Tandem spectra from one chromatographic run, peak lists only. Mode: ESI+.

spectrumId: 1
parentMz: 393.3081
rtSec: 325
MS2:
	106.0449 / 24
	126.0536 / 56
	127.0550 / 35
	167.0360 / 38
	171.8421 / 26
	213.1229 / 19
	268.2621 / 33
	290.2419 / 61
	291.2441 / 32
	295.2245 / 20
	335.1546 / 19
	335.3041 / 191
	336.2108 / 19
	336.3051 / 70
	337.3089 / 21
	341.8769 / 27
	348.9667 / 20
	355.1457 / 27
	375.1754 / 23
	390.8036 / 20
	391.7574 / 21
	393.3085 / 1000

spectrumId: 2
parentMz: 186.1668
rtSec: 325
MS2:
	86.1077 / 259
	91.0559 / 88
	113.0431 / 219
	114.0938 / 219
	122.0942 / 223
	128.1069 / 569
	129.1090 / 157
	140.1080 / 135
	142.0938 / 66
	142.1242 / 434
	143.1241 / 296
	144.0364 / 120
	144.9557 / 131
	156.1414 / 197
	161.1247 / 164
	168.1411 / 139
	181.9488 / 234
	182.1516 / 150
	186.1671 / 1000

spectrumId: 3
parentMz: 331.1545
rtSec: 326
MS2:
	99.1120 / 377
	121.0968 / 477
	144.0101 / 369
	148.9879 / 908
	149.0574 / 469
	149.9943 / 292
	154.0827 / 461
	184.1703 / 315
	186.0717 / 508
	211.2100 / 254
	235.2071 / 254
	249.2580 / 338
	251.1982 / 254
	253.2098 / 423
	268.2633 / 1000
	269.2694 / 369
	270.2810 / 392
	272.1175 / 446
	329.1552 / 385
	329.1921 / 331
	329.2598 / 300
	329.3164 / 408

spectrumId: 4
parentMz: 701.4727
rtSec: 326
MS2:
	103.0752 / 167
	178.1213 / 173
	268.2611 / 195
	286.1551 / 184
	290.2508 / 161
	325.1407 / 145
	335.3021 / 411
	336.3202 / 173
	353.1270 / 167
	370.2986 / 210
	371.2966 / 170
	371.3656 / 167
	393.3072 / 1000
	393.3570 / 161
	394.3090 / 405
	395.3104 / 145
	400.1249 / 181
	469.0938 / 159
	475.0628 / 150
	592.2666 / 153
	645.3098 / 147
	654.4045 / 147

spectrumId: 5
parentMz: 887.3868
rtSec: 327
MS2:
	154.0529 / 100
	198.9026 / 116
	217.1089 / 125
	261.1273 / 210
	322.2883 / 91
	325.1434 / 349
	325.1782 / 100
	353.1827 / 112
	393.3009 / 153
	423.1090 / 100
	430.4681 / 144
	486.2979 / 105
	550.8273 / 107
	592.1550 / 123
	724.3193 / 96
	772.2864 / 112
	778.3696 / 125
	787.3298 / 102
	805.1503 / 100
	843.9748 / 105
	866.3948 / 130
	887.3843 / 1000

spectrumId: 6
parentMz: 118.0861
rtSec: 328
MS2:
	100.0422 / 138
	118.0865 / 1000

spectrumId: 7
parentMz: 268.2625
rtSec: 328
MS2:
	127.0751 / 292
	211.2011 / 160
	216.0912 / 234
	227.1073 / 326
	235.2007 / 286
	239.1961 / 34
	268.2601 / 1000

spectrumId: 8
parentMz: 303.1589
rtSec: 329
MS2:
	85.1016 / 824
	121.1076 / 632
	140.0796 / 265
	145.8119 / 780
	147.1182 / 824
	169.0960 / 985
	172.1209 / 750
	227.0115 / 706
	245.1229 / 647
	265.8350 / 294
	267.1590 / 780
	269.2556 / 544
	284.1844 / 1000
	284.2648 / 720
	284.2969 / 662
	284.8163 / 456
	284.9691 / 324
	285.1201 / 735
	301.1558 / 485
	301.1868 / 927

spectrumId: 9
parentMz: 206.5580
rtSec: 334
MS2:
	105.0332 / 479
	125.9907 / 421
	148.0869 / 554
	165.1162 / 1000
	166.1161 / 322
	178.9979 / 339
	186.0447 / 372
	189.1349 / 405
	195.0430 / 504
	196.0479 / 694

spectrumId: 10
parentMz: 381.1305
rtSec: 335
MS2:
	115.0705 / 227
	118.0925 / 212
	119.0861 / 151
	125.1308 / 162
	127.0706 / 194
	165.0902 / 166
	173.8754 / 140
	177.1462 / 245
	184.0732 / 173
	221.1792 / 230
	263.2002 / 183
	294.2790 / 158
	300.2528 / 151
	311.1380 / 158
	323.2241 / 137
	325.1348 / 162
	325.2321 / 219
	331.2176 / 151
	339.1487 / 245
	342.2077 / 155
	347.2271 / 162
	381.1289 / 1000

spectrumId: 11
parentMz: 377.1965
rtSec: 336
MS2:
	113.0980 / 177
	149.0590 / 690
	150.0652 / 326
	154.9301 / 180
	158.9219 / 123
	172.9252 / 212
	183.1143 / 155
	261.1402 / 133
	269.2753 / 168
	283.2202 / 142
	290.1672 / 218
	296.2291 / 139
	297.2376 / 1000
	298.2448 / 165
	298.2789 / 133
	302.1503 / 168
	311.1485 / 155
	338.1124 / 127
	341.2486 / 222
	343.2418 / 142
	359.1502 / 247
	373.1758 / 168

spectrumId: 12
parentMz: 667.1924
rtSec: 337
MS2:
	133.0851 / 415
	142.9362 / 306
	215.1543 / 279
	225.1196 / 317
	240.2303 / 339
	251.1287 / 361
	259.8825 / 290
	337.1203 / 312
	351.2202 / 312
	353.0754 / 1000
	354.0860 / 492
	355.1509 / 710
	366.1015 / 317
	366.2461 / 328
	369.1760 / 465
	373.2218 / 312
	401.2690 / 388
	437.2380 / 350
	599.3408 / 317
	621.1383 / 301
	629.2899 / 295
	632.2105 / 312

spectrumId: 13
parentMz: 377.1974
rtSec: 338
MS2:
	105.0381 / 226
	119.0883 / 149
	149.0618 / 242
	150.0600 / 149
	150.1745 / 43
	220.1368 / 56
	222.9981 / 48
	254.2183 / 149
	271.2720 / 93
	281.0432 / 162
	295.2209 / 104
	297.2391 / 1000
	298.2387 / 122
	321.1403 / 104
	334.1872 / 77
	337.0423 / 98
	345.0451 / 114
	360.1619 / 114
	361.2946 / 138
	361.3248 / 98
	375.2523 / 69
	377.1975 / 160

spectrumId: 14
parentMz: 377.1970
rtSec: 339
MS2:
	87.8895 / 162
	114.1405 / 142
	115.0748 / 110
	120.9612 / 110
	149.0584 / 128
	168.0354 / 124
	231.0368 / 110
	239.1409 / 72
	267.9168 / 126
	277.7074 / 97
	281.8003 / 169
	291.1535 / 148
	293.2842 / 144
	297.2396 / 1000
	297.2856 / 137
	298.2420 / 299
	298.2859 / 128
	317.2054 / 119
	341.2413 / 128
	358.0412 / 83
	375.2101 / 76
	377.1959 / 240

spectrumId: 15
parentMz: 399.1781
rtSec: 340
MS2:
	85.1035 / 224
	140.0703 / 233
	141.0555 / 194
	151.0952 / 233
	167.1759 / 185
	170.0903 / 216
	172.8808 / 254
	196.0979 / 259
	260.2256 / 203
	267.1592 / 198
	305.2682 / 233
	317.2373 / 241
	319.2373 / 194
	319.2815 / 276
	320.2802 / 216
	339.1478 / 190
	340.1552 / 220
	363.2546 / 241
	393.1711 / 194
	397.1147 / 220
	397.3168 / 280
	399.1797 / 1000

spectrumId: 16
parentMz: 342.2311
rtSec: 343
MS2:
	107.0648 / 146
	111.1154 / 185
	113.0621 / 168
	114.1363 / 182
	131.0588 / 174
	169.0135 / 109
	183.1749 / 162
	197.0818 / 190
	203.8449 / 120
	211.1378 / 165
	231.1366 / 95
	240.2323 / 1000
	241.2345 / 227
	245.2496 / 314
	262.2871 / 140
	263.2874 / 95
	264.2785 / 143
	267.1170 / 140
	269.9151 / 98
	285.2043 / 95
	327.2645 / 104
	342.2299 / 106

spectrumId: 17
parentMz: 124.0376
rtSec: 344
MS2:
	123.0616 / 301
	123.0947 / 434
	124.0355 / 489
	124.0868 / 1000

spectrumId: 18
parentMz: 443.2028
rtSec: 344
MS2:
	95.0480 / 207
	99.1160 / 214
	118.0817 / 201
	195.1217 / 440
	239.1656 / 214
	249.1827 / 184
	257.1818 / 175
	258.1870 / 188
	301.2010 / 314
	332.1519 / 184
	355.1459 / 243
	362.3044 / 197
	363.1512 / 294
	363.3129 / 634
	364.3035 / 317
	375.9075 / 201
	381.1632 / 790
	393.0294 / 184
	399.1681 / 430
	422.1735 / 197
	441.1779 / 178
	443.2080 / 1000

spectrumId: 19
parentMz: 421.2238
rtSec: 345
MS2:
	151.0333 / 68
	166.0316 / 73
	167.0757 / 74
	173.0247 / 73
	173.1502 / 69
	176.9295 / 70
	257.1818 / 90
	301.2183 / 64
	315.1554 / 57
	339.2541 / 57
	341.0983 / 61
	341.2661 / 1000
	342.2676 / 176
	342.3366 / 65
	343.2696 / 118
	363.1498 / 58
	381.1801 / 71
	382.1305 / 57
	397.1555 / 65
	399.1775 / 104
	419.2419 / 58
	421.2235 / 284

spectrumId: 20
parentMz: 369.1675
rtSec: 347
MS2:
	85.0274 / 307
	85.1027 / 174
	99.1199 / 112
	131.0520 / 120
	141.1594 / 92
	142.9377 / 122
	152.0684 / 131
	180.1300 / 140
	184.0666 / 112
	197.1209 / 146
	245.1916 / 105
	254.0924 / 116
	268.2633 / 1000
	269.2656 / 127
	287.6939 / 122
	288.2539 / 127
	313.2405 / 315
	334.9800 / 103
	335.2857 / 101
	353.1793 / 94
	356.1255 / 155
	369.1647 / 652

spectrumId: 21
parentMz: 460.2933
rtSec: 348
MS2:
	89.0623 / 134
	133.0857 / 298
	134.0879 / 166
	151.0968 / 159
	174.0224 / 136
	177.1089 / 246
	195.1215 / 377
	301.2010 / 124
	315.1837 / 134
	317.1780 / 241
	361.2759 / 129
	361.3969 / 131
	362.2892 / 139
	363.3110 / 1000
	364.3154 / 405
	370.1714 / 141
	380.3387 / 590
	380.3994 / 164
	388.2479 / 159
	399.1779 / 166
	443.2696 / 161
	458.2177 / 146

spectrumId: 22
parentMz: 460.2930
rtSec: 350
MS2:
	85.1017 / 49
	89.0582 / 52
	91.9878 / 69
	113.1383 / 49
	147.0485 / 63
	151.1024 / 77
	177.1173 / 50
	195.1233 / 220
	197.1303 / 57
	219.0706 / 59
	280.1877 / 52
	319.2802 / 79
	342.0573 / 56
	363.3100 / 1000
	364.3129 / 218
	365.3168 / 117
	372.2014 / 57
	380.3391 / 179
	380.3871 / 53
	381.3403 / 85
	383.2841 / 57
	423.3058 / 58

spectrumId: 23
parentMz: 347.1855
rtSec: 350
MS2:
	128.1576 / 288
	151.9484 / 185
	159.0423 / 174
	219.1677 / 100
	242.2343 / 182
	242.2652 / 132
	255.2346 / 125
	256.2359 / 167
	267.1529 / 53
	267.2276 / 1000
	268.2402 / 356
	325.1750 / 192
	330.2057 / 128
	347.1812 / 192

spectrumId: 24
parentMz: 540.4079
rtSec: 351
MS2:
	82.1154 / 201
	97.0665 / 169
	99.0776 / 350
	157.1230 / 493
	158.1211 / 286
	175.1281 / 189
	177.1146 / 169
	181.0463 / 169
	184.0760 / 195
	215.1644 / 376
	221.1379 / 178
	261.1725 / 163
	390.1931 / 222
	419.2542 / 187
	429.3128 / 166
	459.3312 / 210
	481.2164 / 434
	486.2940 / 178
	498.4968 / 277
	523.3843 / 385
	538.2478 / 201
	540.4069 / 1000

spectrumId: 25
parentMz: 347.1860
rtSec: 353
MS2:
	99.9847 / 294
	123.1156 / 353
	182.1205 / 382
	207.0590 / 485
	213.1153 / 346
	217.1916 / 221
	239.2025 / 478
	245.2789 / 206
	253.2074 / 346
	267.1918 / 154
	267.2313 / 1000
	267.2666 / 419
	267.8942 / 257
	268.2355 / 323
	269.0244 / 471
	269.1939 / 368
	315.2084 / 162
	319.2198 / 338
	329.2852 / 338
	332.1664 / 272
	342.2521 / 272
	345.3228 / 456

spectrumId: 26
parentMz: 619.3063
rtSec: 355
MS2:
	89.0637 / 33
	95.0489 / 31
	97.1057 / 30
	133.0832 / 41
	151.0918 / 30
	157.0828 / 31
	175.0990 / 38
	177.1101 / 51
	227.1986 / 33
	228.2044 / 31
	271.2196 / 33
	287.1445 / 45
	297.1984 / 31
	301.2766 / 33
	499.3581 / 166
	500.3620 / 59
	539.3560 / 40
	539.4164 / 78
	563.3075 / 34
	605.9532 / 33
	617.2919 / 108
	619.3072 / 1000

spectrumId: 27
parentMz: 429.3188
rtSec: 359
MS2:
	104.0524 / 145
	123.0009 / 113
	138.9832 / 118
	142.9434 / 175
	151.0952 / 231
	193.0893 / 168
	211.1465 / 118
	231.0481 / 129
	281.1734 / 111
	319.2268 / 111
	333.2988 / 1000
	333.3466 / 204
	334.3038 / 277
	350.3161 / 186
	351.3214 / 122
	369.1663 / 138
	369.2258 / 145
	380.2598 / 129
	409.2085 / 118
	410.1742 / 120
	413.2518 / 138
	429.3190 / 807

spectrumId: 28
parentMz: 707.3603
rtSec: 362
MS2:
	86.0985 / 25
	233.1053 / 25
	307.1225 / 27
	355.2863 / 27
	371.2394 / 21
	389.2553 / 21
	413.1971 / 28
	413.3085 / 20
	417.2024 / 21
	495.3842 / 21
	517.3781 / 21
	518.3145 / 20
	587.4084 / 129
	588.4276 / 25
	605.4165 / 81
	606.4259 / 79
	607.4291 / 121
	608.4420 / 23
	627.4614 / 50
	629.4702 / 29
	692.5977 / 23
	707.3607 / 1000

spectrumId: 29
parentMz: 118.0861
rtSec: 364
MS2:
	77.8753 / 112
	118.0860 / 1000

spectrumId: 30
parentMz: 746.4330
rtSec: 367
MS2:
	89.0600 / 39
	227.1990 / 36
	243.2869 / 36
	311.2553 / 58
	356.2380 / 43
	391.2050 / 35
	423.2729 / 39
	436.2329 / 36
	457.2171 / 44
	457.2861 / 33
	458.2302 / 33
	485.3081 / 36
	501.2627 / 33
	644.5056 / 38
	646.5027 / 46
	649.4488 / 1000
	650.4509 / 366
	651.4516 / 155
	652.4415 / 33
	652.4838 / 39
	654.7861 / 41
	729.3983 / 40

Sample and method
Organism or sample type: Homo sapiens
Acquired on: maXis
Clinical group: healthy
Method: C18 positive ESI, maXis Q-TOF
Time: week 4
Material: skin swab, Armpit
Treatment: common beauty products applied
Study: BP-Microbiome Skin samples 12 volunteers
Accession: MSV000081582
